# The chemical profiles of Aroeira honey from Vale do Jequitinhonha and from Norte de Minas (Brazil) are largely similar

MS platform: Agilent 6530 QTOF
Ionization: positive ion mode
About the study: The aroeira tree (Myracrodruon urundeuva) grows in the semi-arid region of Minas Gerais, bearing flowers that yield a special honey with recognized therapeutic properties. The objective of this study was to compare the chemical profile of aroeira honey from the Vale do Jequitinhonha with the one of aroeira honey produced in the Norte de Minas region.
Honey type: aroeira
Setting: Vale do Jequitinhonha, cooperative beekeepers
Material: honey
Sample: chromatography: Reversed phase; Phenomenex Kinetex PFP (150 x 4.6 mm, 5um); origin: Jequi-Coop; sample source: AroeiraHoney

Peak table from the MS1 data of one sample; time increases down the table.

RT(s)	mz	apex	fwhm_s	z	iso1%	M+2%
459	265.024	1.7e3	3	-	-	-
459	280.154	1.2e3	5	-	-	-
459	298.163	1.2e3	5	-	-	-
460	291.135	3.3e3	3	-	-	-
460	398.180	1.5e3	5	-	-	-
460	280.157	1.4e3	4	-	-	-
460	374.180	1.2e3	9	-	-	-
461	313.123	1.4e3	4	-	-	-
461	414.269	1.4e3	44	-	-	-
461	334.126	1.7e3	7	-	-	-
462	294.134	4.5e3	10	1	22	-
462	402.112	1.5e3	7	-	-	-
462	353.133	1.5e3	8	-	-	-
462	179.070	4.1e3	10	-	-	-
462	196.097	2.4e3	11	-	-	-
462	281.135	1.5e3	4	-	-	-
462	323.132	1.3e3	13	-	-	-
462	148.075	1.3e3	3	-	-	-
463	150.091	1.8e3	6	-	-	-
463	208.097	1.7e3	6	-	-	-
463	264.124	1.6e3	5	-	-	-
463	162.092	1.1e3	8	-	-	-
463	351.077	1.1e3	6	-	-	-
463	389.178	3.5e3	3	-	-	-
463	264.121	1.3e3	5	-	-	-
463	329.171	1.3e3	9	-	-	-
463	133.062	1.2e3	7	-	-	-
464	312.144	3.0e3	13	-	-	-
464	427.160	2.3e3	3	1	39	-
464	175.087	2.2e3	5	-	-	-
464	166.960	1.8e3	9	-	-	-
464	161.064	1.6e3	15	-	-	-
464	461.156	1.5e3	3	-	-	-
464	103.054	1.5e3	4	-	-	-
464	134.893	1.4e3	4	-	-	-
464	319.128	1.3e3	3	-	-	-
464	243.942	1.3e3	4	-	-	-
464	147.091	1.2e3	8	-	-	-
464	132.045	1.8e3	6	-	-	-
464	215.119	1.6e3	3	-	-	-
464	365.104	1.2e3	10	-	-	-
464	136.112	1.2e3	6	-	-	-
464	193.929	1.2e3	19	-	-	-
465	153.138	3.3e3	37	-	-	-
465	233.136	1.4e3	19	-	-	-
466	266.139	2.5e3	3	-	-	-
466	287.065	1.7e3	4	-	-	-
466	309.097	3.5e3	7	-	-	-
466	382.148	2.0e3	43	-	-	-
466	277.098	1.4e3	7	-	-	-
466	134.893	1.2e3	19	-	-	-
466	123.101	1.2e3	6	-	-	-
466	219.076	1.2e3	6	-	-	-
467	360.154	2.6e3	8	-	-	-
467	230.141	1.2e3	8	-	-	-
467	146.060	2.8e3	6	-	-	-
467	376.080	1.8e3	5	-	-	-
467	272.149	1.7e3	9	-	-	-
467	208.094	1.3e3	4	-	-	-
467	309.122	1.2e3	18	-	-	-
468	320.186	1.5e3	4	-	-	-
468	114.065	1.1e3	24	-	-	-
469	262.134	3.4e3	12	-	-	-
469	201.103	1.8e3	5	-	-	-
469	142.948	1.3e3	18	-	-	-
469	124.039	1.2e3	12	-	-	-
469	367.153	1.1e3	4	-	-	-
469	269.136	1.1e3	5	-	-	-
469	275.107	2.5e3	8	-	-	-
469	123.098	1.2e3	4	-	-	-
469	175.920	1.1e3	13	-	-	-
470	264.123	1.9e3	4	-	-	-
471	257.092	1.5e3	5	-	-	-
471	320.132	1.4e3	10	-	-	-
471	253.110	2.0e3	4	-	-	-
471	289.094	1.4e3	6	-	-	-
471	193.097	1.2e3	17	-	-	-
472	303.168	1.9e3	4	1	32	-
472	141.002	1.6e3	18	-	-	-
472	208.097	1.4e3	7	-	-	-
472	253.107	2.0e3	4	-	-	-
472	441.065	1.4e3	3	-	-	-
472	197.068	1.1e3	6	-	-	-
473	275.110	2.7e3	10	-	-	-
473	122.055	1.1e3	5	-	-	-
473	194.115	1.3e3	8	-	-	-
474	234.147	1.4e3	6	-	-	-
474	414.270	1.3e3	50	-	-	-
474	174.149	1.2e3	5	-	-	-
475	146.060	1.8e3	6	-	-	-
475	207.032	1.3e3	16	-	-	-
475	140.956	1.1e3	10	-	-	-
476	303.147	1.1e3	3	-	-	-
477	479.166	3.1e3	4	1	31	-
477	231.120	2.8e3	16	-	-	-
477	176.071	1.6e3	6	-	-	-
477	310.165	1.6e3	4	-	-	-
477	391.205	1.3e3	11	-	-	-
477	343.136	1.2e3	4	-	-	-
478	319.129	5.0e3	15	-	-	-
478	371.167	4.3e3	3	1	20	-
478	359.124	3.6e3	5	-	-	-
478	387.162	3.0e3	3	-	-	-
478	236.130	1.6e3	4	-	-	-
478	229.099	1.2e3	7	-	-	-
478	363.119	1.2e3	7	-	-	-
478	339.141	1.1e3	6	-	-	-
478	120.056	4.4e3	4	-	-	-
478	234.044	3.9e3	5	-	-	-
478	149.059	3.6e3	6	-	-	-
478	119.048	3.0e3	4	-	-	-
478	218.079	2.7e3	4	-	-	-
478	389.174	1.7e3	4	-	-	-
478	391.285	1.5e3	56	1	37	-
478	149.083	1.4e3	4	-	-	-
478	521.175	1.3e3	7	-	-	-
478	216.979	1.1e3	10	-	-	-
478	292.001	1.1e3	4	-	-	-
479	360.106	5.0e3	5	-	-	-
479	240.061	4.6e3	5	1	24	-
479	107.049	4.0e3	5	-	-	-
479	365.105	2.0e3	7	-	-	-
479	152.078	2.0e3	5	-	-	-
479	117.058	1.9e3	4	-	-	-
479	289.089	1.8e3	11	-	-	-
479	332.019	1.7e3	5	-	-	-
479	429.134	1.4e3	3	-	-	-
479	104.057	1.3e3	3	-	-	-
479	429.170	1.3e3	8	-	-	-
479	376.085	1.1e3	4	-	-	-
479	551.232	3.2e3	4	1	23	-
479	160.112	2.1e3	5	-	-	-
479	485.125	1.7e3	3	-	-	-
480	367.150	3.7e3	9	-	-	-
480	349.140	3.3e3	9	-	-	-
480	323.159	2.8e3	4	-	-	-
480	305.154	1.9e3	7	-	-	-
480	135.042	1.7e3	11	-	-	-
480	329.173	1.5e3	10	-	-	-
480	114.065	1.1e3	9	-	-	-
480	121.029	2.8e3	70	-	-	-
480	310.128	2.7e3	8	-	-	-
480	140.952	1.5e3	3	-	-	-
480	121.100	1.1e3	16	-	-	-
481	254.093	4.5e3	4	-	-	-
481	127.039	1.5e3	41	-	-	-
481	461.159	1.3e3	5	-	-	-
482	314.160	2.3e3	9	-	-	-
482	234.150	1.8e3	4	-	-	-
482	170.996	1.5e3	18	-	-	-
482	311.137	1.4e3	23	-	-	-
482	545.127	1.3e3	4	-	-	-
483	110.975	3.2e3	7	-	-	-
483	228.101	2.9e3	4	-	-	-
483	591.119	1.3e3	2	-	-	-
483	128.070	1.1e3	4	-	-	-
483	303.142	1.1e3	8	-	-	-
483	279.159	1.4e3	29	-	-	-
483	281.103	1.1e3	7	-	-	-
483	194.118	1.1e3	7	-	-	-
484	309.097	4.4e3	7	-	-	-
484	267.157	1.6e3	4	-	-	-
484	165.054	1.6e3	6	-	-	-
484	309.125	1.4e3	12	-	-	-
484	499.191	1.2e3	14	-	-	-
484	237.074	1.1e3	4	-	-	-
484	296.149	2.3e3	12	1	30	-
484	387.116	1.9e3	12	-	-	-
485	138.060	1.5e3	6	-	-	-
485	297.240	1.4e3	18	-	-	-
485	238.107	2.6e3	4	-	-	-
485	446.797	1.2e3	34	-	-	-
486	405.152	1.1e3	4	-	-	-
486	368.103	1.9e3	8	-	-	-
486	141.002	1.6e3	13	-	-	-
486	338.147	1.5e3	8	-	-	-
487	178.086	3.9e3	5	-	-	-
487	323.074	1.3e3	7	-	-	-
488	227.125	3.2e3	6	-	-	-
488	223.061	1.6e3	6	-	-	-
488	242.092	3.7e3	4	-	-	-
488	217.105	1.7e3	22	-	-	-
488	104.049	1.4e3	6	-	-	-
488	233.133	1.4e3	4	-	-	-
489	245.100	4.9e3	9	1	19	-
489	351.081	1.7e3	20	-	-	-
489	161.060	1.7e3	22	-	-	-
489	193.931	1.1e3	10	-	-	-
490	105.070	4.9e3	6	-	-	-
490	356.134	2.8e3	5	-	-	-
490	320.185	2.6e3	4	1	26	-
490	257.092	4.3e3	4	1	18	-
490	356.132	3.3e3	4	1	33	-
490	445.796	2.8e3	95	-	-	-
490	126.968	1.1e3	11	-	-	-
491	327.135	4.4e3	4	1	30	-
491	266.138	4.1e3	4	-	-	-
491	150.127	2.5e3	7	-	-	-
491	328.134	1.4e3	6	-	-	-
491	310.129	1.4e3	8	-	-	-
